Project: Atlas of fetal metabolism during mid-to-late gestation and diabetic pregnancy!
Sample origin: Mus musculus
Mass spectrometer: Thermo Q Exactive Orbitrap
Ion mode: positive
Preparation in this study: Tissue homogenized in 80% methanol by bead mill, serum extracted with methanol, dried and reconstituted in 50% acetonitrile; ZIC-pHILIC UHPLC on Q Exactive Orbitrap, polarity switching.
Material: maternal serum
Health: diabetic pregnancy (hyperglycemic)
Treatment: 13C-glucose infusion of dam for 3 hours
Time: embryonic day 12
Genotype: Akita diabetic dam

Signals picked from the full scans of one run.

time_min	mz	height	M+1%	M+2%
17.16	370.753	2.0e5	-	-
17.16	676.654	1.9e5	-	-
17.16	240.873	1.9e5	-	-
17.16	738.654	1.8e5	11	59
17.16	416.740	1.7e5	-	-
17.16	578.697	1.1e5	-	-
17.16	240.886	1.1e5	-	-
17.16	280.827	1.1e5	-	-
17.16	678.653	1.1e5	-	-
17.16	838.611	9.4e4	-	-
17.16	372.751	9.0e4	-	-
17.16	776.610	8.6e4	-	-
17.16	642.697	8.2e4	-	-
17.16	318.782	8.1e4	-	-
17.16	380.782	8.1e4	-	-
17.16	178.899	6.8e4	-	-
17.16	236.837	6.2e4	-	-
17.16	514.698	5.8e4	-	-
17.16	542.741	5.2e4	-	-
17.16	178.864	5.1e4	-	-
17.16	442.782	5.0e4	-	-
17.16	742.654	4.7e4	-	-
17.16	614.654	4.6e4	-	-
17.16	692.680	4.4e4	-	-
17.16	94.919	4.0e4	-	-
17.16	960.547	3.9e4	-	-
17.16	452.698	3.7e4	-	-
17.16	842.609	3.2e4	-	-
17.16	780.608	2.7e4	-	-
17.21	176.867	2.2e5	-	-
17.21	176.883	1.4e5	-	-
17.21	94.940	1.2e5	-	-
17.21	342.826	7.2e4	-	-
17.21	94.933	7.0e4	-	-
17.21	840.610	6.8e4	-	-
17.21	199.893	6.5e4	-	-
17.21	94.934	6.3e4	-	-
17.21	778.609	5.8e4	-	-
17.21	94.927	5.7e4	-	-
17.21	876.567	5.1e4	-	-
17.21	178.865	4.6e4	-	-
17.21	281.838	4.3e4	-	-
17.21	254.864	4.0e4	-	-
17.21	256.860	3.5e4	-	-
17.21	104.009	3.4e4	-	-
17.21	198.898	3.3e4	-	-
17.21	152.920	3.1e4	-	-
17.21	814.565	3.0e4	-	-
17.21	137.980	3.0e4	-	-
17.21	94.935	2.8e4	-	-
17.21	234.865	2.5e4	-	-
17.21	96.939	2.3e4	-	-
17.21	138.962	2.1e4	-	-
17.27	176.936	2.0e5	-	-
17.27	143.926	1.3e5	-	-
17.27	243.980	1.1e5	-	-
17.27	94.954	1.0e5	-	-
17.27	89.069	8.4e4	-	-
17.27	178.937	4.6e4	-	-
17.27	176.841	3.6e4	-	-
17.27	336.809	3.1e4	-	-
17.27	421.172	2.3e4	-	-
17.27	145.924	2.2e4	-	-
17.27	228.885	2.1e4	-	-
17.32	288.006	1.1e5	-	-
17.32	176.884	1.0e5	-	-
17.32	94.941	5.0e4	-	-
17.32	172.919	3.6e4	-	-
17.32	157.979	1.6e4	-	-
17.32	106.086	1.4e4	-	-
17.38	198.922	6.1e4	-	-
17.38	350.006	1.1e4	-	-
17.44	200.921	7.3e3	-	-
17.49	257.149	6.4e3	-	-
17.49	152.070	5.4e3	-	-
17.67	242.884	5.2e3	-	-
17.73	212.175	2.5e4	-	-
17.73	366.821	1.7e4	-	-
17.73	320.836	1.2e4	-	-
17.73	372.829	8.1e3	-	-
17.73	356.803	6.8e3	-	-
17.73	332.841	6.1e3	-	-
17.73	612.759	5.8e3	-	-
17.73	118.120	5.3e3	-	-
17.73	172.169	4.6e3	-	-
17.79	238.890	1.7e4	-	-
17.79	208.938	1.2e4	-	-
17.79	274.858	1.1e4	-	-
17.79	316.867	7.1e3	-	-
17.79	304.862	5.6e3	-	-
17.79	274.909	5.0e3	-	-
17.79	490.821	5.0e3	-	-
17.79	430.820	4.5e3	-	-
17.79	241.085	3.6e3	-	-
17.85	266.865	5.0e4	-	-
17.85	212.129	3.3e4	-	-
17.85	218.891	2.6e4	-	-
17.85	328.865	2.2e4	-	-
17.85	196.877	1.6e4	-	-
17.85	258.884	1.5e4	-	-
17.85	350.847	1.2e4	-	-
17.85	290.883	9.8e3	-	-
17.85	268.863	9.1e3	-	-
17.85	574.803	8.0e3	-	-
17.85	220.889	7.7e3	-	-
17.85	152.972	7.2e3	-	-
17.85	500.868	6.6e3	-	-
17.85	244.924	6.6e3	-	-
17.85	196.937	6.5e3	-	-
17.85	212.070	6.2e3	-	-
17.85	372.862	5.8e3	-	-
17.85	218.859	4.8e3	-	-
17.85	145.931	4.4e3	-	-
17.85	258.852	4.2e3	-	-
17.92	184.920	1.1e5	-	-
17.92	156.945	2.4e4	-	-
17.92	222.916	1.6e4	-	-
17.92	394.845	1.0e4	-	-
17.92	200.935	9.2e3	-	-
17.92	412.847	7.9e3	-	-
17.92	290.909	7.6e3	-	-
17.92	212.940	7.0e3	-	-
17.92	278.911	7.0e3	-	-
17.92	266.906	6.7e3	-	-
17.92	356.014	5.9e3	-	-
17.92	558.829	5.4e3	-	-
17.92	390.826	5.1e3	-	-
17.92	118.051	4.6e3	-	-
17.92	390.865	4.1e3	-	-
17.92	476.792	4.0e3	-	-
17.97	312.891	1.7e4	-	-
17.97	272.032	1.7e4	-	-
17.97	234.922	1.2e4	-	-
17.97	211.957	1.1e4	-	-
17.97	228.909	9.9e3	-	-
17.97	235.956	9.7e3	-	-
17.97	219.026	9.6e3	-	-
17.97	334.873	8.4e3	-	-
17.97	454.811	7.0e3	-	-
17.97	396.873	6.0e3	-	-
17.97	117.066	5.8e3	-	-
17.97	322.901	5.2e3	-	-
17.97	374.891	4.5e3	-	-
17.97	182.949	4.4e3	-	-
17.97	344.882	4.1e3	-	-
17.97	260.882	3.9e3	-	-
17.97	434.828	3.7e3	-	-
18.03	250.891	3.0e4	-	-
18.03	212.126	2.7e4	-	-
18.03	308.881	1.1e4	-	-
18.03	277.198	7.7e3	-	-
18.03	228.006	6.7e3	-	-
18.03	312.025	4.2e3	-	-
18.09	142.026	2.8e4	-	-
18.09	289.933	1.6e4	40	-
18.09	300.893	5.3e3	-	-
18.09	138.944	4.6e3	-	-
18.09	202.885	4.5e3	-	-
18.15	212.012	3.6e4	-	-
18.15	218.042	2.0e4	-	-
18.15	136.946	1.9e4	-	-
18.15	180.903	1.9e4	-	-
18.15	175.119	1.8e4	-	-
18.15	242.910	1.7e4	-	-
18.15	378.872	1.3e4	-	-
18.15	212.115	7.2e3	-	-
18.15	212.078	6.9e3	-	-
18.15	118.050	5.9e3	-	-
18.15	211.067	4.8e3	-	-
18.15	204.086	4.0e3	-	-
18.22	202.917	3.8e4	13	20
18.22	158.922	1.6e4	-	-
18.22	312.899	1.2e4	-	-
18.22	296.917	7.8e3	-	-
18.22	146.165	3.9e3	-	-
18.22	119.085	3.8e3	-	-
18.28	168.946	6.2e4	-	-
18.28	390.876	1.4e4	-	-
18.28	356.888	1.3e4	-	-
18.28	228.195	9.7e3	-	-
18.28	206.943	9.1e3	-	-
18.28	220.895	6.4e3	-	-
18.28	180.964	6.3e3	-	-
18.28	313.933	5.6e3	-	-
18.28	89.071	5.4e3	-	-
18.28	94.065	3.8e3	-	-
18.34	128.953	1.2e5	-	-
18.34	212.178	3.1e4	14	-
18.34	438.838	1.4e4	-	-
18.34	434.865	1.2e4	-	-
18.34	290.917	9.5e3	-	-
18.34	367.910	9.5e3	-	-
18.34	212.075	7.8e3	-	-
18.34	235.117	6.1e3	-	-
18.34	300.200	4.5e3	-	-
18.34	200.164	4.1e3	-	-
18.39	209.068	6.5e4	10	-
18.39	212.108	9.8e3	-	-
18.39	118.052	5.7e3	-	-
18.39	238.179	5.1e3	-	-
